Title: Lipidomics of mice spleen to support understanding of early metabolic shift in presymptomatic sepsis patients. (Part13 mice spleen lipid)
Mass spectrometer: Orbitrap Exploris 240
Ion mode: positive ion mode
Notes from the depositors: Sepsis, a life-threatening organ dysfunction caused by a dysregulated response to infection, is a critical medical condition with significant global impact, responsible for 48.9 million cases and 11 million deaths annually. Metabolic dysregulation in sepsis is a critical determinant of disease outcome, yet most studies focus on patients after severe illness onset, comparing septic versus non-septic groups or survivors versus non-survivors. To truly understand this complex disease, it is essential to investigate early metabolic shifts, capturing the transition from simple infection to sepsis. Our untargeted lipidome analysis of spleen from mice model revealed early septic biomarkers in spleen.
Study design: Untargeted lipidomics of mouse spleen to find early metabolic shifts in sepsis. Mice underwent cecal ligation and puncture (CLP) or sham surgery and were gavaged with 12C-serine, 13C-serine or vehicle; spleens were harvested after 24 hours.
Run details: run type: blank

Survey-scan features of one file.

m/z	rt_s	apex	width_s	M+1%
564.360	34	2.4e5	3	-
202.180	35	1.1e6	3	11
226.951	35	6.1e5	3	-
261.131	35	4.7e5	3	-
388.254	35	4.5e5	4	15
432.280	35	4.2e5	3	21
344.228	35	3.4e5	3	16
476.307	35	3.3e5	4	23
430.914	35	3.2e5	2	-
520.333	35	2.7e5	4	-
245.100	35	2.5e5	3	-
424.897	35	2.5e5	3	-
327.201	35	2.5e5	4	-
371.241	35	2.2e5	5	-
217.105	35	1.4e6	3	10
215.070	35	6.1e5	2	-
239.149	35	4.6e5	4	28
283.175	35	3.8e5	4	13
288.922	36	6.5e5	5	-
333.215	36	2.2e5	3	19
347.231	37	2.5e5	3	-
215.125	37	6.6e5	3	-
262.238	37	3.1e5	3	-
218.211	38	9.3e6	3	13
298.217	38	2.5e6	4	21
273.167	38	8.0e5	3	-
251.185	38	6.8e5	3	12
278.233	38	2.5e5	3	-
234.206	39	1.2e7	3	13
219.174	39	4.0e6	5	15
309.227	39	7.5e5	3	17
331.209	39	2.7e5	5	-
292.264	39	9.5e5	4	22
367.269	39	3.2e5	4	-
226.180	39	2.8e5	3	-
382.280	39	2.5e5	4	-
216.196	40	1.0e6	3	12
232.191	40	4.2e5	4	14
384.296	40	2.4e5	4	28
442.337	41	3.3e5	4	23
290.269	41	2.4e5	4	15
246.243	41	6.1e6	3	15
228.196	41	2.9e5	5	-
202.217	42	2.6e6	3	12
262.238	43	8.5e6	3	14
267.195	43	3.4e5	7	19
244.227	45	8.1e5	3	17
488.301	45	7.3e5	5	30
460.269	45	5.1e5	7	29
226.216	45	3.8e5	3	13
415.212	45	7.9e5	7	25
202.180	45	3.8e5	4	-
274.274	47	2.2e7	3	17
318.300	47	5.3e5	4	26
334.295	48	3.7e5	3	-
355.070	48	2.4e5	6	-
230.248	49	7.8e6	3	16
295.227	49	3.3e5	6	22
290.269	50	2.0e7	4	18
288.253	51	4.6e5	8	19
253.180	51	4.0e5	3	21
244.264	51	3.1e5	9	16
288.290	52	7.8e5	5	20
272.258	54	1.9e6	3	17
254.248	54	3.9e5	4	18
230.211	54	3.3e5	3	14
304.285	56	9.6e5	5	17
302.305	58	1.3e6	3	20
258.279	61	5.0e5	3	17
318.300	63	9.2e5	4	18
297.082	64	1.6e6	5	-
223.064	64	1.2e6	5	-
389.112	64	8.0e5	4	30
299.062	64	7.2e5	5	-
434.170	64	4.9e5	3	25
411.094	64	4.5e5	4	34
298.082	64	3.3e5	5	-
427.068	64	3.1e5	5	35
281.051	64	2.6e5	5	-
299.078	64	2.5e5	4	-
258.243	70	9.6e5	4	16
402.358	84	3.5e5	4	31
214.918	84	2.5e5	178	-
529.399	85	1.1e7	5	28
463.131	85	3.2e6	4	42
371.101	85	2.2e6	5	30
297.082	85	1.5e6	4	-
445.120	85	1.3e6	5	37
299.062	85	7.2e5	5	20
480.157	85	6.7e5	4	40
528.392	85	6.5e5	5	-
298.082	85	3.4e5	4	-
355.070	85	3.0e5	5	38
299.078	85	2.2e5	5	15
223.064	86	1.3e6	5	-
508.188	86	9.9e5	4	45
485.113	86	4.4e5	4	41
501.087	86	4.1e5	4	47
522.204	86	2.8e5	6	35
636.424	88	3.2e5	7	32
487.352	89	6.3e5	4	23
654.332	94	1.5e7	4	37
710.395	94	8.1e6	4	39
637.305	94	4.4e6	4	39
696.380	94	1.6e6	4	38
659.287	94	4.4e5	5	47
738.426	94	3.8e5	4	36
675.262	94	2.5e5	4	41
682.363	95	5.7e6	4	36
680.348	95	6.0e5	5	56
668.347	95	2.2e5	4	34
219.174	101	2.6e5	11	-
582.208	120	9.7e5	4	48
430.389	120	2.8e5	4	30
554.176	121	4.4e6	4	50
371.101	121	4.3e6	5	33
537.149	121	1.1e6	5	50
519.139	121	4.2e5	5	47
355.070	121	3.6e5	6	30
270.316	125	6.9e5	4	22
223.064	176	7.3e5	7	-
628.195	176	6.9e6	5	58
656.226	176	5.7e5	5	50
611.167	176	2.8e5	5	-
612.166	176	2.3e5	5	-
445.120	194	7.8e5	5	42
522.204	194	5.4e5	4	45
299.062	203	4.4e5	8	22
521.118	203	1.1e6	5	44
538.145	208	1.6e6	9	48
538.145	215	1.2e6	4	51
368.425	215	3.4e5	101	30
521.118	215	1.0e6	4	43
702.214	225	1.0e7	5	65
730.246	225	6.3e5	4	68
338.342	237	3.5e5	5	28
566.176	249	2.5e5	9	50
596.223	250	8.7e5	5	54
595.137	262	4.9e5	7	55
640.195	262	3.2e5	7	53
612.164	265	3.3e6	9	59
566.176	267	2.5e5	4	45
801.552	272	3.4e5	5	55
822.482	272	3.0e5	5	51
776.232	287	6.4e6	5	73
804.265	287	4.0e5	5	68
610.403	299	2.4e5	5	42
640.195	326	8.6e5	7	64
670.242	326	7.4e5	7	57
640.195	344	3.1e5	5	51
689.181	345	5.2e5	10	-
686.182	347	2.3e6	10	64
850.251	372	3.9e6	7	79
878.283	372	2.4e5	6	-
742.562	397	2.5e5	7	42
759.588	398	9.5e5	7	45
570.548	398	3.9e5	6	43
738.647	423	3.4e6	9	46
744.261	432	4.9e5	9	71
714.214	433	6.2e5	7	68
536.165	435	1.7e6	7	51
760.200	456	6.8e5	16	77
924.270	486	2.4e6	9	87
753.613	494	3.0e7	9	46
752.607	494	1.9e6	9	-
775.596	494	7.9e5	9	46
711.567	533	2.5e5	9	42
490.426	556	7.9e5	9	34
473.399	557	4.3e5	8	40
532.473	557	2.5e5	9	39
546.488	558	8.0e5	9	39
518.457	558	4.2e5	9	41
818.279	574	3.2e5	13	78
610.185	577	1.3e6	9	57
834.219	606	2.5e5	24	-
998.289	636	1.5e6	11	95
680.481	637	8.8e5	65	52
722.528	637	6.3e5	61	61
1003.287	637	2.3e5	12	52
736.543	638	5.7e6	65	52
663.454	638	1.3e6	65	45
685.436	639	2.9e5	59	63
708.512	640	1.6e6	30	53
764.574	640	2.6e5	65	61
282.905	659	2.5e5	755	-
684.203	742	5.9e5	13	63
892.298	759	2.3e5	14	78
556.442	788	2.3e5	16	-
794.248	789	2.3e5	5	-
468.389	789	3.0e5	25	-
776.193	789	2.7e5	4	-
796.335	790	3.2e5	12	-
512.416	790	3.1e5	17	-
760.226	790	2.8e5	6	-
704.517	790	2.4e5	9	-
787.576	790	2.2e5	6	-
801.835	790	2.2e5	3	-
847.620	791	3.0e5	10	-
748.051	791	2.7e5	6	-
749.549	791	2.3e5	5	-
